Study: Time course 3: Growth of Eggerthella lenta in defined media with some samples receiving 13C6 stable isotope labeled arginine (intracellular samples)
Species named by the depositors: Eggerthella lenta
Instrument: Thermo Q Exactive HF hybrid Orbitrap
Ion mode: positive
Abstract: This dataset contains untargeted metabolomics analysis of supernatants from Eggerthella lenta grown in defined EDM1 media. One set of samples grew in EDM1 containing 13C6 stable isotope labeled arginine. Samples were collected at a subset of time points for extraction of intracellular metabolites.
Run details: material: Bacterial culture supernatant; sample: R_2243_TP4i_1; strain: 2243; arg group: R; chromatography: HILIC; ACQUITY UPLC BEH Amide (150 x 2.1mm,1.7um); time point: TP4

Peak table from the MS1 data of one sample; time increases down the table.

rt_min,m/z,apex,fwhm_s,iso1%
1.58,298.893,5.3e4,12,-
1.58,127.123,4.9e4,4,-
1.59,198.177,2.8e5,3,-
1.59,197.168,1.1e5,21,-
1.59,123.081,6.4e4,4,-
1.59,276.897,6.3e4,13,-
1.59,161.973,4.2e4,8,-
1.60,188.128,5.6e5,3,-
1.60,136.112,5.2e5,5,-
1.60,79.021,5.2e5,5,-
1.60,233.186,2.7e5,3,-
1.60,241.184,1.1e5,7,-
1.60,303.273,1.0e5,20,-
1.60,328.892,9.8e4,31,-
1.60,196.221,7.5e4,11,-
1.60,357.348,7.1e4,27,-
1.60,93.074,5.5e4,11,-
1.60,356.044,4.6e4,4,-
1.61,214.109,3.9e5,10,-
1.61,304.892,1.1e5,39,-
1.61,197.127,9.5e4,6,-
1.61,183.001,8.8e4,12,-
1.61,135.081,8.7e4,39,-
1.61,318.908,8.7e4,31,-
1.61,330.246,8.0e4,6,-
1.61,441.330,7.2e4,4,-
1.61,283.074,6.4e4,2,-
1.61,127.975,4.4e4,6,-
1.62,214.067,2.6e5,4,-
1.62,200.972,1.3e5,84,-
1.62,388.342,8.7e4,5,-
1.62,99.969,8.1e4,10,-
1.62,481.308,6.7e4,3,-
1.63,133.086,2.3e5,10,-
1.63,99.014,9.2e4,3,-
1.63,118.943,8.7e4,35,-
1.63,115.979,8.1e4,16,-
1.63,105.070,5.1e4,3,-
1.64,212.149,7.2e5,6,9
1.65,89.060,3.1e5,8,-
1.65,152.071,7.9e4,13,-
1.65,104.959,5.6e4,13,-
1.65,347.947,5.3e4,3,-
1.65,143.126,5.0e4,7,-
1.65,264.244,4.3e4,9,-
1.66,206.995,3.1e5,4,-
1.66,202.123,2.1e5,347,-
1.66,177.112,1.2e5,9,-
1.66,152.100,1.0e5,6,-
1.66,110.060,8.8e4,14,-
1.66,331.916,7.5e4,18,-
1.66,89.071,4.7e4,3,-
1.67,332.331,1.5e5,3,-
1.67,116.952,1.0e5,12,-
1.67,214.974,8.7e4,3,-
1.69,213.211,8.6e4,3,-
1.69,77.999,7.2e4,20,-
1.69,184.097,7.0e5,9,8
1.69,168.123,4.9e5,5,-
1.69,196.155,4.6e5,7,-
1.69,214.116,1.5e5,5,-
1.69,200.128,1.3e5,5,-
1.69,141.928,1.2e5,20,-
1.69,182.939,1.0e5,21,-
1.69,140.992,9.9e4,37,-
1.69,140.967,9.7e4,9,-
1.69,209.946,7.2e4,21,-
1.69,64.043,5.5e4,8,-
1.69,215.035,4.9e4,5,-
1.69,111.055,4.8e4,7,-
1.69,219.048,4.3e4,5,-
1.69,117.960,4.1e4,4,-
1.70,123.055,4.1e5,4,-
1.70,304.300,2.4e5,3,-
1.70,144.975,1.3e5,7,-
1.70,124.076,1.1e5,5,-
1.70,290.196,1.1e5,4,-
1.70,214.060,1.0e5,4,-
1.70,141.970,1.0e5,9,-
1.70,182.941,8.3e4,5,-
1.70,196.119,7.9e4,40,-
1.70,206.139,6.1e4,10,-
1.70,64.044,5.0e4,4,-
1.71,228.232,6.1e4,4,-
1.72,141.953,2.9e5,11,-
1.72,183.984,1.7e5,8,-
1.72,97.965,7.5e4,3,-
1.72,236.213,6.4e4,6,-
1.72,117.110,4.8e4,11,-
1.72,177.980,4.5e4,5,-
1.73,332.316,4.4e5,21,-
1.73,284.331,3.7e5,2,-
1.73,198.174,6.0e4,5,-
1.73,394.794,5.2e4,7,-
1.74,286.274,1.7e5,3,-
1.74,224.988,1.3e5,40,-
1.74,215.105,9.6e4,7,-
1.74,564.359,7.9e4,8,-
1.74,110.522,7.0e4,13,-
1.74,302.207,6.8e4,2,-
